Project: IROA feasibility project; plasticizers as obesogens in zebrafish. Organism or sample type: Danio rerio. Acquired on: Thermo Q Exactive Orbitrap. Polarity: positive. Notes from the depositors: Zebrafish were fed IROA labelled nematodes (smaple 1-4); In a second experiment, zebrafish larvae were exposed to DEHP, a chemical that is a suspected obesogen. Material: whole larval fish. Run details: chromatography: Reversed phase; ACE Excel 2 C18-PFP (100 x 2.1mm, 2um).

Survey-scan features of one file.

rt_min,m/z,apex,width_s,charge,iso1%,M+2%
3.38,125.069,5.6e4,5,-,-,-
3.39,129.064,1.0e5,4,-,-,-
3.39,123.044,9.6e4,8,1,10,-
3.39,142.962,5.5e4,314,-,-,-
3.39,272.053,5.3e4,5,-,-,-
3.40,187.098,1.6e5,4,-,-,-
3.40,210.083,1.6e5,4,1,6,-
3.40,79.520,9.1e4,63,-,-,-
3.40,153.064,5.1e4,4,-,-,-
3.40,119.049,3.8e4,4,-,-,-
3.41,160.973,4.6e4,281,-,-,-
3.45,113.023,5.5e4,6,-,-,-
3.47,166.072,7.1e4,5,-,-,-
3.48,260.072,4.1e4,5,2,24,-
3.48,188.054,4.0e4,5,-,-,-
3.55,202.034,7.3e4,5,-,-,-
3.55,226.057,4.4e4,5,-,-,-
3.56,181.060,1.1e5,5,-,-,-
3.56,182.067,5.6e4,5,-,-,-
3.57,148.026,1.3e5,5,-,-,-
3.58,159.535,5.4e4,5,-,-,-
3.59,164.092,4.3e4,5,-,-,-
3.59,147.065,1.1e5,5,-,-,-
3.59,169.047,1.7e5,5,-,-,-
3.60,101.060,1.1e5,5,-,-,-
3.61,122.528,6.1e4,5,-,-,-
3.61,131.533,5.1e4,5,-,-,-
3.78,224.110,5.0e4,5,1,20,-
3.79,232.128,9.7e4,5,-,-,-
3.81,159.044,8.7e4,6,2,15,-
3.81,81.014,4.8e4,21,-,-,-
3.81,317.080,4.6e4,5,1,15,-
3.82,136.041,9.2e4,5,-,-,-
3.83,88.076,8.5e4,25,-,-,-
3.85,204.134,1.3e5,6,1,9,-
3.87,141.978,1.1e5,306,-,-,-
3.87,90.977,9.9e4,23,-,-,-
3.91,307.082,5.6e4,7,2,30,-
3.93,100.932,4.0e4,316,-,-,-
4.01,139.087,6.5e4,6,-,-,-
4.06,204.134,9.2e4,5,1,13,-
4.15,139.037,5.8e4,5,-,-,-
4.15,99.044,8.7e4,6,1,9,-
4.20,151.096,1.5e5,6,1,7,-
4.21,168.122,3.9e4,6,-,-,-
4.21,81.014,5.6e4,104,-,-,-
4.24,89.035,1.3e5,156,-,-,-
4.30,147.989,4.4e4,277,-,-,-
4.38,88.076,8.6e4,52,-,-,-
4.38,190.002,5.3e4,136,-,-,-
4.40,138.986,9.1e4,310,-,-,-
4.53,157.973,9.8e4,284,-,-,-
4.55,88.525,1.1e5,300,-,-,-
4.59,90.977,9.3e4,26,-,-,-
4.60,97.008,4.7e4,183,-,-,-
4.61,115.039,4.1e4,7,-,-,-
4.67,99.003,7.7e4,224,-,-,-
4.67,106.992,6.0e4,228,-,-,-
4.68,79.520,9.3e4,101,-,-,-
4.70,118.942,3.8e4,235,-,-,-
4.70,130.017,7.1e4,274,-,-,-
4.71,146.029,5.9e4,190,-,-,-
4.77,187.986,1.1e5,303,-,-,-
4.77,125.003,6.0e4,215,-,-,-
4.85,97.029,6.1e4,58,-,-,-
4.92,126.998,5.2e4,199,-,-,-
4.94,200.972,6.8e4,228,-,-,-
4.96,204.122,1.9e5,8,1,11,-
4.97,100.112,6.2e4,8,1,11,-
5.00,167.977,9.5e4,329,-,-,-
5.01,120.981,1.7e5,183,-,-,-
5.05,90.977,9.2e4,8,-,-,-
5.10,88.076,8.1e4,4,-,-,-
5.11,166.986,8.0e4,131,-,-,-
5.11,163.965,4.1e4,240,-,-,-
5.12,105.003,6.0e4,183,-,-,-
5.16,92.010,3.9e4,257,-,-,-
5.20,116.966,1.5e5,227,-,-,-
5.21,162.007,1.1e5,193,-,-,-
5.22,143.959,9.2e4,318,-,-,-
5.23,143.054,4.1e4,136,-,-,-
5.28,148.976,3.0e5,348,-,-,-
5.32,236.077,8.4e4,6,-,-,-
5.32,167.034,7.6e4,7,-,-,-
5.32,176.040,2.0e5,7,2,13,-
5.32,164.532,1.3e5,6,-,-,-
5.32,276.070,8.0e4,7,1,14,-
5.40,90.977,9.5e4,19,-,-,-
5.40,161.969,9.9e4,281,-,-,-
5.46,90.976,9.8e4,133,-,-,-
5.53,107.033,4.5e4,159,-,-,-
5.61,82.537,1.2e5,5,-,-,-
5.62,147.112,4.8e4,7,-,-,-
5.63,184.985,2.3e5,329,-,-,-
5.64,174.052,4.1e4,6,-,-,-
5.68,76.039,4.5e4,281,-,-,-
5.70,186.980,1.0e5,329,-,-,-
5.71,79.520,8.7e4,27,-,-,-
5.75,81.014,6.3e4,72,-,-,-
5.75,180.990,9.4e4,306,-,-,-
